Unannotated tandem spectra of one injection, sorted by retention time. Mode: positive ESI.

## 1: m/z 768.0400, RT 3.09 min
328.2578,7 / 359.2315,6 / 371.2391,36 / 376.2665,100 / 392.4315,27 / 393.2908,41 / 421.4691,23 / 422.6539,6 / 423.4371,6 / 455.3314,7 / 467.4543,5 / 523.4883,5 / 680.6374,5 / 732.5103,6 / 748.6001,8 / 749.6415,40 / 750.9229,60 / 751.7521,11

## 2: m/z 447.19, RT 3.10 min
141.0361,9 / 148.9581,100 / 155.0859,1 / 166.9894,21 / 274.9246,6 / 288.1159,2 / 288.9612,7 / 292.9108,1 / 298.2340,2 / 302.3682,2 / 303.0469,6 / 307.0901,20 / 321.1826,2 / 429.4338,2 / 430.1168,2

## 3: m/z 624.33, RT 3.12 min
176.9844,6 / 221.1099,7 / 239.1730,13 / 241.2619,14 / 257.1405,13 / 259.2468,8 / 265.2060,6 / 273.1887,8 / 283.2044,6 / 327.2541,75 / 331.3126,24 / 333.2908,86 / 335.3287,10 / 467.2715,54 / 497.4471,6 / 515.4401,12 / 589.3702,75 / 607.3968,100

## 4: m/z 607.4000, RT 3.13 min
225.2082,23 / 241.0892,20 / 259.1614,34 / 265.1057,24 / 269.2171,16 / 321.3306,15 / 331.3050,62 / 333.2112,22 / 335.1982,39 / 349.3382,18 / 379.2828,16 / 391.3243,16 / 415.3354,14 / 419.4417,18 / 497.4972,27 / 515.5643,69 / 533.5056,26 / 589.3741,100

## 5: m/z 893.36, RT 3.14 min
555.2938,37 / 556.2865,2 / 583.2344,19 / 584.2798,2 / 614.2800,79 / 615.2297,100 / 616.2817,2 / 833.4478,3

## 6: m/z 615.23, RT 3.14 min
481.2717,42 / 482.3094,2 / 510.3229,1 / 513.1870,1 / 541.1370,7 / 555.2498,100 / 556.3013,3 / 582.2451,20 / 583.2610,45 / 584.3351,2 / 587.3732,1

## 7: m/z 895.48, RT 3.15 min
347.3702,2 / 555.2853,12 / 556.3176,10 / 557.3817,5 / 583.2855,11 / 584.3117,7 / 585.3043,3 / 614.3105,35 / 615.2865,100 / 616.3025,50 / 617.2524,17 / 833.4774,2 / 834.5209,2

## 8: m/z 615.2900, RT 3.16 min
481.2446,34 / 482.2511,23 / 483.3446,9 / 510.2094,1 / 513.2335,1 / 514.2654,1 / 540.5073,2 / 541.2641,5 / 542.2311,3 / 543.1525,1 / 555.2432,100 / 556.2702,52 / 582.2874,17 / 583.3130,68 / 584.2936,26 / 587.3444,2 / 588.4039,1

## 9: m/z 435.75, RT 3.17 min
157.1171,14 / 255.1918,17 / 267.1749,14 / 350.2703,31 / 351.3544,73 / 352.1886,57 / 365.2733,39 / 376.1832,25 / 380.3243,13 / 391.3297,18 / 393.3481,20 / 402.3243,17 / 403.3103,32 / 404.2954,42 / 417.1505,100 / 418.1284,79 / 419.2944,52 / 422.2045,18

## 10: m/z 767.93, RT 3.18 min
269.2876,9 / 371.1776,100 / 376.3265,45 / 392.4232,28 / 393.3128,44 / 421.3937,19 / 422.8435,9 / 467.4760,16 / 495.4977,9 / 543.2474,9 / 582.3406,11 / 647.3671,9 / 730.5123,10 / 731.5900,20 / 748.2134,20 / 749.0515,46 / 749.8901,52 / 750.7358,33

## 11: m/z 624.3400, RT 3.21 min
177.1202,5 / 221.1312,9 / 239.1671,12 / 241.2729,9 / 255.2233,5 / 257.2464,5 / 273.0882,10 / 283.2620,6 / 327.2644,100 / 331.2891,20 / 333.3310,61 / 335.3132,12 / 423.2787,5 / 467.2949,84 / 515.4970,8 / 589.4348,58 / 606.8315,8 / 607.4529,80

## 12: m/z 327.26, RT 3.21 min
130.9490,1 / 133.0323,100 / 135.0609,1 / 177.0702,33 / 219.0756,1 / 221.0905,21 / 222.9522,1 / 239.0612,20 / 265.0393,6 / 283.2850,19 / 309.2415,10

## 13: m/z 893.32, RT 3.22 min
539.2582,1 / 555.2971,30 / 556.2778,2 / 582.4858,2 / 583.3306,27 / 584.3618,1 / 613.6763,3 / 614.3130,27 / 615.2728,100 / 616.3011,3 / 833.4561,5 / 834.5956,1 / 861.3787,1

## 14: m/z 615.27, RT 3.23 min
481.2553,23 / 482.3430,2 / 513.3182,1 / 541.2286,3 / 555.2374,93 / 556.2955,3 / 582.4109,18 / 583.2952,100 / 584.2944,4 / 587.3423,1

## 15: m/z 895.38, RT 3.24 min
555.2888,17 / 556.3099,12 / 557.2853,6 / 583.2341,24 / 584.2313,14 / 585.2950,6 / 614.3110,19 / 615.3178,100 / 616.2744,53 / 617.2817,18 / 833.4324,4 / 834.4346,2 / 835.4427,1 / 861.3200,1

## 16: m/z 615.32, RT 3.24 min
481.1850,16 / 482.1689,8 / 483.1819,4 / 513.3467,1 / 541.3365,2 / 542.2388,1 / 555.2421,79 / 556.2983,42 / 582.5270,12 / 583.3041,100 / 584.3478,44 / 587.2810,2

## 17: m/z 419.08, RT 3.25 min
120.9100,2 / 126.8890,28 / 149.0192,100 / 166.9674,8 / 226.1944,1 / 274.3134,26 / 274.9304,67 / 277.2159,1 / 293.1287,33 / 298.2811,2 / 336.2784,2 / 347.3341,2 / 349.8856,1 / 360.2807,72 / 361.3996,19 / 387.3399,3 / 400.3113,4 / 401.2997,9

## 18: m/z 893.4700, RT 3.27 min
539.2294,2 / 555.2310,27 / 556.3641,13 / 582.5049,1 / 583.2484,29 / 584.3975,7 / 614.2607,25 / 615.2305,100 / 616.3100,23 / 833.4390,5 / 834.5755,2 / 861.6240,2

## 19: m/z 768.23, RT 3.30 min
269.2426,2 / 293.2345,4 / 302.3035,3 / 311.3437,2 / 327.2437,2 / 371.2979,17 / 372.2249,5 / 376.2944,100 / 390.9118,2 / 393.1570,51 / 467.3500,2 / 475.3567,2 / 494.2061,2 / 680.6791,2 / 748.5508,6 / 749.6255,17 / 750.6243,20 / 751.2632,36

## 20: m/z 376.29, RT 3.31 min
126.1145,2 / 181.0759,1 / 209.1519,29 / 218.0038,2 / 218.9795,7 / 274.1687,2 / 275.0888,9 / 292.2121,9 / 293.2563,72 / 302.1414,100 / 343.3439,2 / 345.3313,1 / 358.2210,24

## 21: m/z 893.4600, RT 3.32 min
539.3208,1 / 555.2842,31 / 556.3312,4 / 583.2254,34 / 584.3099,4 / 614.4445,27 / 615.2872,100 / 616.2792,7 / 833.3888,6 / 834.4496,2

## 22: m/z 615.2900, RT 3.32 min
481.2441,16 / 482.2548,3 / 541.1081,3 / 555.2281,74 / 556.3653,7 / 582.4072,11 / 583.2563,100 / 584.2711,12

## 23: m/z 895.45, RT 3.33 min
539.3796,1 / 555.2678,19 / 556.2864,13 / 557.3141,6 / 582.6297,2 / 583.2905,24 / 584.2872,17 / 585.2898,8 / 614.5089,23 / 615.2859,100 / 616.2482,60 / 617.2503,25 / 833.4340,5 / 834.4835,3 / 835.4460,1 / 861.3783,1

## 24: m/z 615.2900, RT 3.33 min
481.2406,12 / 482.2625,6 / 483.2432,3 / 541.3076,1 / 555.2460,78 / 556.2292,35 / 582.4242,9 / 583.2760,100 / 584.2425,43

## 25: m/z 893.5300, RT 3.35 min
555.2133,22 / 583.3590,27 / 614.3294,30 / 615.3572,100 / 832.9692,2 / 833.6185,8 / 861.4206,1

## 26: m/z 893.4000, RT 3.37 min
539.1806,2 / 555.2886,31 / 556.3953,9 / 583.2482,37 / 584.2497,9 / 614.2333,26 / 615.2510,100 / 616.3486,18 / 833.3558,6

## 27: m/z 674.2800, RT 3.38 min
199.0596,6 / 214.0547,28 / 215.0780,5 / 297.2369,1 / 299.1594,100 / 376.2614,2 / 401.2081,1 / 445.4446,1 / 489.4766,1 / 533.4789,1

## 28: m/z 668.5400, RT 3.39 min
221.1518,14 / 223.2142,6 / 265.0577,12 / 267.2944,7 / 272.9751,10 / 283.2209,13 / 309.2170,8 / 327.2717,13 / 353.1921,5 / 371.1766,100 / 372.3068,17 / 423.2714,3 / 449.1288,3 / 467.2703,5 / 511.3022,96 / 512.3671,14 / 651.4645,6 / 652.4868,4

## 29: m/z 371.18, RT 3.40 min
117.1160,3 / 131.0951,2 / 133.0271,100 / 134.0625,2 / 174.9136,5 / 177.1407,67 / 177.9901,3 / 179.1054,3 / 221.0320,19 / 263.1443,1 / 265.1363,26 / 283.3100,33 / 284.0164,1 / 309.1241,11 / 327.3803,26 / 328.3249,2 / 353.2594,22

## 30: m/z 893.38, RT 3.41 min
539.3163,1 / 555.2297,32 / 556.3285,4 / 582.1837,1 / 583.2971,34 / 584.3482,3 / 614.4647,29 / 615.2798,100 / 616.2473,5 / 833.4764,6 / 861.4564,1

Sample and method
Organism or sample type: Pelagomonas sp.
Instrument: LTQ XL
Preparation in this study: Total lipid extracts of phytoplankton cultures analysed by LC-MS on an LTQ XL in positive ion mode.
Medium: iron-free medium
Method: LTQ XL, positive mode
Strain: CCMP1756
Extract: total lipid extract
Title: Eukaryotic marine phytoplankton cultures total lipid extracts positive mode
MassIVE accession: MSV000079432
